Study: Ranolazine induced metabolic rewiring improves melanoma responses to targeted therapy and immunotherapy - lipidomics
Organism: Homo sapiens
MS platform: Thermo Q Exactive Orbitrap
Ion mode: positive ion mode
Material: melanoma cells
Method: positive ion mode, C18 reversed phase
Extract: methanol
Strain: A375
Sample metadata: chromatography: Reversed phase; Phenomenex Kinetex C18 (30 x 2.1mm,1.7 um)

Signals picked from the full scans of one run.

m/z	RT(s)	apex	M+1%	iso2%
346.1862	216	7.6e4	-	-
506.2971	216	7.4e4	-	-
404.2647	216	7.3e4	-	-
467.2630	216	7.1e4	-	-
353.3420	216	7.0e4	-	-
383.2434	216	7.0e4	-	-
416.2647	216	7.0e4	-	-
325.1649	216	7.0e4	-	-
488.3585	216	6.8e4	-	-
520.3491	216	6.7e4	-	-
353.1964	216	6.6e4	-	-
430.3163	216	6.5e4	-	-
345.1914	216	6.4e4	-	-
406.2077	216	6.4e4	-	-
221.1539	216	6.2e4	-	-
446.2388	216	6.2e4	-	-
177.0913	216	6.2e4	-	-
313.1440	216	5.9e4	-	-
229.1953	217	2.8e5	-	-
723.6031	217	2.6e5	-	-
247.2421	217	2.4e5	-	-
838.7826	217	2.1e5	-	-
253.1438	217	1.2e5	-	-
402.2850	217	1.0e5	-	-
357.1914	217	9.8e4	-	-
448.2905	217	8.6e4	-	-
418.2442	217	8.5e4	-	-
136.1123	217	8.3e4	-	-
397.2223	217	7.5e4	-	-
293.1748	217	7.3e4	-	-
516.3539	217	6.7e4	-	-
532.3127	217	6.5e4	-	-
388.2331	217	6.4e4	-	-
295.2272	217	6.3e4	-	-
1293.2180	218	2.9e5	-	-
273.2577	218	2.7e5	-	-
189.1639	218	2.6e5	-	-
910.8225	218	2.5e5	-	-
1345.2469	218	2.5e5	-	-
891.8184	218	2.4e5	-	-
139.0755	218	2.3e5	-	-
201.1639	218	2.3e5	-	-
197.2015	218	2.0e5	-	-
217.1952	218	1.9e5	-	-
251.1645	218	1.8e5	-	-
313.2886	218	1.7e5	-	-
205.1953	218	1.5e5	-	-
261.2578	218	1.4e5	-	-
187.1483	218	1.3e5	-	-
301.2890	218	1.3e5	-	-
173.1326	218	1.1e5	-	-
374.2177	218	9.8e4	-	-
251.1281	218	9.7e4	-	-
432.2598	218	9.6e4	-	-
458.3115	218	9.1e4	-	-
388.2696	218	8.8e4	-	-
476.3221	218	8.7e4	-	-
462.3064	218	8.4e4	-	-
151.1483	218	8.1e4	-	-
486.3431	218	8.0e4	-	-
474.3067	218	8.0e4	-	-
180.1385	218	7.8e4	-	-
532.3492	218	7.7e4	-	-
546.3650	218	7.5e4	-	-
309.1700	218	7.4e4	-	-
191.1796	218	7.3e4	-	-
395.3889	218	7.0e4	-	-
381.2277	218	6.9e4	-	-
369.2280	218	6.8e4	-	-
281.1387	218	6.7e4	-	-
399.2385	218	6.5e4	-	-
930.8462	220	2.9e5	-	-
141.1388	220	2.5e5	-	-
179.1069	220	2.4e5	-	-
227.1281	220	1.9e5	-	-
211.1331	220	1.9e5	-	-
196.1335	220	1.7e5	-	-
284.2952	220	1.2e5	-	-
311.1857	220	1.2e5	-	-
563.5400	220	1.2e5	-	-
490.3379	220	1.1e5	-	-
376.2328	220	1.1e5	-	-
269.1387	220	1.0e5	-	-
181.0862	220	9.6e4	-	-
390.2125	220	9.3e4	-	-
404.2281	220	9.0e4	-	-
149.0963	220	8.7e4	-	-
504.3542	220	8.5e4	-	-
207.1383	220	8.1e4	-	-
472.3274	220	8.1e4	-	-
323.1857	220	7.9e4	-	-
309.2064	220	7.7e4	-	-
307.1907	220	7.5e4	-	-
492.2811	220	7.1e4	-	-
151.0756	220	7.1e4	-	-
436.2548	220	7.0e4	-	-
490.3017	220	6.8e4	-	-
374.2541	220	6.8e4	-	-
249.1488	220	6.7e4	-	-
235.1332	220	6.6e4	-	-
450.2706	220	6.6e4	-	-
419.2629	220	6.6e4	-	-
288.1810	220	6.1e4	-	-
334.1864	221	2.4e5	-	-
181.1225	221	2.0e5	-	-
318.1916	221	1.8e5	-	-
932.8612	221	1.7e5	-	-
165.0913	221	1.5e5	-	-
466.2598	221	1.4e5	-	-
215.1281	221	1.3e5	-	-
392.2283	221	1.3e5	-	-
283.1544	221	1.3e5	-	-
135.0840	221	1.3e5	-	-
285.1700	221	1.2e5	-	-
151.1120	221	9.7e4	-	-
208.1183	221	9.5e4	-	-
161.0963	221	8.9e4	-	-
408.2237	221	8.6e4	-	-
327.1807	221	8.5e4	-	-
332.1707	221	7.8e4	-	-
169.1226	221	7.7e4	-	-
402.2488	221	7.7e4	-	-
299.1858	221	7.0e4	-	-
343.2121	221	6.9e4	-	-
462.2704	221	6.8e4	-	-
420.2596	221	6.5e4	-	-
380.2284	221	6.4e4	-	-
270.1704	221	6.3e4	-	-
198.1492	222	2.0e5	-	-
256.2638	222	1.9e5	-	-
341.1964	222	1.3e5	-	-
325.2014	222	1.2e5	-	-
271.1543	222	1.1e5	-	-
177.1277	222	1.0e5	-	-
243.1231	222	9.3e4	-	-
299.1494	222	8.8e4	-	-
313.1650	222	8.7e4	-	-
213.1599	222	8.0e4	-	-
187.0968	222	7.7e4	-	-
287.1493	222	6.5e4	-	-
173.1175	222	6.4e4	-	-
376.1980	222	5.8e4	-	-
750.7100	224	1.9e5	-	-
237.1488	224	1.0e5	-	-
262.1653	224	5.4e4	-	-
430.3169	224	4.6e4	-	-
205.1227	225	6.9e4	-	-
245.1388	226	5.3e4	-	-
317.1601	226	3.6e4	-	-
183.1019	228	2.6e5	-	-
290.1602	228	2.5e5	-	-
255.1594	228	1.1e5	-	-
225.1125	228	1.1e5	-	-
257.1387	228	9.9e4	-	-
360.2010	228	5.6e4	-	-
353.2328	228	5.1e4	-	-
277.1801	228	4.7e4	-	-
415.2328	228	4.4e4	-	-
379.2133	228	4.3e4	-	-
193.0863	228	4.0e4	-	-
401.2175	228	4.0e4	-	-
335.1901	228	3.9e4	-	-
500.3223	228	3.8e4	-	-
506.3335	228	3.7e4	-	-
167.1434	228	3.7e4	-	-
217.1226	228	3.6e4	-	-
208.1336	228	3.5e4	-	-
169.1702	229	2.4e5	-	-
183.1859	229	2.3e5	-	-
153.0912	229	2.3e5	-	-
171.1018	229	2.0e5	-	-
267.1594	229	1.9e5	-	-
141.0912	229	1.6e5	-	-
157.0862	229	1.6e5	-	-
195.1019	229	1.3e5	-	-
348.2021	229	1.2e5	-	-
213.1124	229	1.2e5	-	-
241.1437	229	1.1e5	-	-
274.1652	229	1.1e5	-	-
155.0705	229	7.8e4	-	-
315.1808	229	7.6e4	-	-
420.2236	229	6.5e4	-	-
343.1756	229	6.3e4	-	-
127.0757	229	5.5e4	-	-
464.2501	229	5.4e4	-	-
369.1913	229	5.1e4	-	-
265.1802	229	4.9e4	-	-
300.1811	229	4.7e4	-	-
399.2017	229	4.6e4	-	-
322.1864	229	4.5e4	-	-
381.3370	229	4.5e4	-	-
474.2700	229	4.4e4	-	-
263.1644	229	4.4e4	-	-
411.2381	229	4.3e4	-	-
330.1915	229	4.3e4	-	-
286.1654	229	4.2e4	-	-
432.2233	229	4.2e4	-	-
127.1233	229	4.2e4	-	-
413.2173	229	4.0e4	-	-
195.1232	229	3.9e4	-	-
462.2345	229	3.8e4	-	-
249.1854	229	3.7e4	-	-
402.2123	229	3.7e4	-	-
494.2974	230	3.6e4	-	-
155.1068	231	1.7e5	-	-
397.3320	231	3.8e4	-	-
255.1231	233	7.9e4	-	-
131.0706	233	5.6e4	-	-
472.2919	233	3.7e4	-	-
548.3441	233	3.5e4	-	-
296.1862	233	3.4e4	-	-
562.3958	233	3.3e4	-	-
157.1226	234	3.5e4	-	-
283.1180	234	3.0e4	-	-
520.2766	235	3.5e4	-	-
340.1971	235	3.4e4	-	-
520.3131	235	3.3e4	-	-
418.2229	235	3.3e4	-	-
500.3590	235	3.1e4	-	-
425.2535	237	4.5e4	-	-
173.0964	237	4.2e4	-	-
534.3289	237	4.0e4	-	-
321.1702	237	3.0e4	-	-
434.2756	238	4.7e4	-	-
414.2341	238	3.8e4	-	-
365.1964	238	3.5e4	-	-
158.1542	238	3.2e4	-	-
297.2066	238	3.0e4	-	-
455.2639	241	3.4e4	-	-
321.2794	242	3.2e4	-	-
227.2066	245	8.3e4	-	-
450.3072	245	3.8e4	-	-
576.3755	245	3.6e4	-	-
562.3595	245	3.1e4	-	-
225.2095	247	2.6e5	-	-
211.1938	247	2.3e5	-	-
239.2252	247	1.0e5	-	-
252.2283	247	5.1e4	-	-
238.2127	247	4.7e4	-	-
414.2853	247	3.6e4	-	-
213.1909	248	7.2e4	-	-
548.3443	248	3.0e4	-	-
288.1446	248	3.0e4	-	-
201.1124	250	8.7e4	-	-
241.2223	250	3.4e4	-	-
418.2078	250	3.1e4	-	-
215.1645	250	3.0e4	-	-
182.1422	250	3.0e4	-	-
419.2433	251	1.1e5	-	-
431.2434	251	3.7e4	-	-
409.2587	251	3.1e4	-	-
257.2671	251	2.9e4	-	-
395.2075	254	3.3e4	-	-
239.2009	254	3.3e4	-	-
472.2918	254	3.2e4	-	-
437.2735	255	8.4e4	-	-
331.1757	255	5.4e4	-	-
362.1812	255	5.1e4	-	-
315.1442	255	4.5e4	-	-
271.2271	255	3.9e4	-	-
254.1390	255	3.8e4	-	-
332.3315	255	3.7e4	-	-
428.2499	255	3.4e4	-	-
427.2326	255	3.3e4	-	-
191.1069	256	2.3e5	-	-
364.1970	256	7.4e4	-	-
298.1654	256	4.7e4	-	-
373.1866	256	3.7e4	-	-
441.2484	256	3.5e4	-	-
332.2070	258	6.2e4	-	-
355.1757	258	5.6e4	-	-
721.5077	258	5.2e4	-	-
344.2069	258	4.0e4	-	-
276.1809	258	3.8e4	-	-
314.1601	258	3.6e4	-	-
326.1967	258	3.2e4	-	-
369.3520	259	2.1e5	-	-
185.0811	259	8.7e4	-	-
241.1074	259	6.9e4	-	-
132.1331	259	5.5e4	-	-
746.6059	259	5.2e4	-	-
442.3163	259	3.5e4	-	-
406.2803	259	3.5e4	-	-
548.3803	259	3.4e4	-	-
246.1340	259	3.1e4	-	-
434.3124	259	3.0e4	-	-
735.5736	260	6.1e4	-	-
784.5856	260	5.9e4	-	-
399.2015	260	3.8e4	-	-
303.1807	260	3.5e4	-	-
402.2119	260	3.5e4	-	-
318.1552	260	3.5e4	-	-
423.2379	260	3.3e4	-	-
518.2968	263	3.9e4	-	-
454.2656	263	3.8e4	-	-
418.2228	263	3.8e4	-	-
276.1447	264	7.7e4	-	-
444.2588	264	3.4e4	-	-
135.0807	265	1.1e5	-	-
210.1207	265	7.9e4	-	-
273.1336	265	6.5e4	-	-
242.1390	265	6.3e4	-	-
516.3175	265	3.9e4	-	-
372.2015	265	3.9e4	-	-
228.2326	265	3.7e4	-	-
203.1069	265	3.5e4	-	-
342.1911	265	3.1e4	-	-
780.5689	267	6.9e4	-	-
317.1599	267	3.6e4	-	-
436.2698	268	2.8e5	-	-
428.3007	268	3.8e4	-	-
520.2762	268	3.5e4	-	-
381.3368	268	3.4e4	-	-
558.3646	268	3.4e4	-	-
486.3063	268	3.4e4	-	-
254.1754	269	4.2e4	-	-
518.3697	269	3.8e4	-	-
548.3075	269	3.7e4	-	-
337.1649	269	3.4e4	-	-
195.1231	269	3.2e4	-	-
293.2114	271	3.9e4	-	-
348.1656	271	3.9e4	-	-
158.1542	271	3.5e4	-	-
238.1441	271	3.3e4	-	-
207.1020	272	5.4e4	-	-
321.1700	272	3.2e4	-	-
216.1235	273	4.2e4	-	-
444.3322	273	3.4e4	-	-
296.1860	273	3.1e4	-	-
794.5848	274	4.6e4	-	-
452.2502	274	4.0e4	-	-
534.3282	274	3.8e4	-	-
267.2321	274	3.5e4	-	-
484.2702	276	2.5e5	-	-
290.0818	276	6.2e4	-	-
352.1970	276	5.4e4	-	-
366.2129	276	4.8e4	-	-
436.2338	276	4.7e4	-	-
460.2545	276	4.2e4	-	-
306.1915	276	4.1e4	-	-
416.2272	276	4.1e4	-	-
354.2124	276	4.1e4	-	-
365.2324	276	4.0e4	-	-
781.5722	276	3.8e4	-	-
259.1180	276	3.7e4	-	-
472.2915	276	3.7e4	-	-
288.1445	276	3.6e4	-	-
455.2633	276	3.6e4	-	-
326.1965	276	3.6e4	-	-
285.2063	276	3.5e4	-	-
275.1492	276	3.5e4	-	-
157.1225	276	3.5e4	-	-
181.1336	276	3.4e4	-	-
297.2065	276	3.3e4	-	-
256.1182	276	3.3e4	-	-
548.3437	276	3.3e4	-	-
291.1958	276	3.2e4	-	-
199.0968	277	9.9e4	-	-
306.1552	277	7.6e4	-	-
167.0706	277	7.2e4	-	-
320.1709	277	6.5e4	-	-
125.0600	277	4.1e4	-	-
143.0705	277	4.0e4	-	-
313.1800	277	3.9e4	-	-
462.2341	277	3.8e4	-	-
335.1898	277	3.7e4	-	-
256.1546	277	3.5e4	-	-
527.3197	277	3.4e4	-	-
500.3583	277	3.3e4	-	-
340.1967	277	3.2e4	-	-
277.1434	277	3.2e4	-	-
301.2012	277	3.0e4	-	-
153.0549	278	7.6e4	-	-
562.3241	280	3.4e4	-	-
492.3168	280	3.3e4	-	-
274.1288	280	3.2e4	-	-
321.2791	280	3.2e4	-	-
145.1013	280	3.2e4	-	-
247.0510	281	1.0e5	-	-
414.2850	281	3.6e4	-	-
377.1967	282	9.6e4	-	-
274.2743	282	3.4e4	-	-
271.0509	282	3.4e4	-	-
316.2123	282	2.9e4	-	-
311.1492	284	5.2e4	-	-
258.1340	284	4.4e4	-	-
353.2691	284	3.8e4	-	-
171.0654	285	8.2e4	-	-
234.1340	285	5.3e4	-	-
264.1445	285	4.7e4	-	-
350.1813	285	4.1e4	-	-
228.1234	285	3.7e4	-	-
214.1077	285	3.6e4	-	-
292.1395	285	3.1e4	-	-
210.1339	286	2.2e5	-	-
166.0865	286	1.2e5	-	-
343.2957	286	1.2e5	-	-
212.0590	286	8.0e4	-	-
332.3314	286	6.9e4	-	-
240.2327	286	5.5e4	-	-
